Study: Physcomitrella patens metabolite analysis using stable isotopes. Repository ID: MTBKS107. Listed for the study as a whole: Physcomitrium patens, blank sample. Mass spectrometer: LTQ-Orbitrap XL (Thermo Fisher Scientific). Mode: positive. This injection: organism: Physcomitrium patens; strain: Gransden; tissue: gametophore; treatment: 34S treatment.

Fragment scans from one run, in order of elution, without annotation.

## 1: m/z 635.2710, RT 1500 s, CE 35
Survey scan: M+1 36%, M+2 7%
454.245 <7> 470.163 <4> 472.216 <15> 473.261 <4> 480.231 <5> 498.232 <4>
589.218 <23> 590.262 <9> 607.214 <23> 608.195 <8> 617.217 <100> 618.308 <30>

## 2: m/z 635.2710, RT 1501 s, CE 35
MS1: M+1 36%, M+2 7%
454.502 <4> 455.285 <4> 471.207 <3> 472.219 <6> 473.269 <12> 481.258 <4>
499.176 <4> 590.125 <31> 600.334 <3> 607.369 <6> 608.297 <28> 617.427 <15>
618.246 <100>

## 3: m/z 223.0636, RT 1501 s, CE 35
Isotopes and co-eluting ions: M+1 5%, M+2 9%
207.067 <100> 209.052 <10>

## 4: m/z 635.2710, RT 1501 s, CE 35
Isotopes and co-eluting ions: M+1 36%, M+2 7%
456.232 <4> 472.166 <4> 473.285 <7> 474.280 <8> 482.257 <4> 500.191 <6>
590.385 <4> 591.285 <24> 601.188 <4> 608.381 <6> 609.329 <24> 618.402 <14>
619.183 <100>

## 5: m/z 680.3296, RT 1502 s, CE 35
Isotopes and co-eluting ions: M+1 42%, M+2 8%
635.199 <100>

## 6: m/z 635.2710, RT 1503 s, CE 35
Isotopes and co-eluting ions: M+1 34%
454.224 <6> 472.211 <14> 473.359 <3> 480.185 <4> 498.138 <5> 589.265 <19>
590.340 <8> 607.218 <25> 608.329 <7> 617.247 <100> 618.262 <29>

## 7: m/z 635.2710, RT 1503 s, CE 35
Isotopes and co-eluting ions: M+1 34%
455.249 <5> 472.260 <6> 473.186 <14> 481.256 <5> 499.262 <4> 589.372 <4>
590.290 <24> 607.397 <6> 608.253 <28> 617.412 <12> 618.278 <100>

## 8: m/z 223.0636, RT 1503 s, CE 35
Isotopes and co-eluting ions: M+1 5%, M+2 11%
207.070 <100> 209.031 <8>

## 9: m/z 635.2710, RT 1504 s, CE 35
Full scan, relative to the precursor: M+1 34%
456.291 <6> 472.378 <3> 473.324 <5> 474.303 <6> 482.248 <4> 500.338 <5>
591.336 <21> 601.250 <4> 608.470 <4> 609.273 <24> 618.643 <11> 619.256 <100>

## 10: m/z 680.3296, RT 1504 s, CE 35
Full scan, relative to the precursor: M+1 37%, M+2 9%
635.220 <100>

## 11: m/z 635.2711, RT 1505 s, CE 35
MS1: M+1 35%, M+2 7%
454.241 <5> 470.186 <3> 472.183 <13> 473.224 <3> 480.230 <4> 498.127 <5>
589.222 <17> 590.294 <7> 607.198 <24> 608.196 <7> 617.203 <100> 618.249 <28>

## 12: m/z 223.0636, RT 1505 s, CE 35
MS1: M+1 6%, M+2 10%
207.065 <100> 209.130 <11>
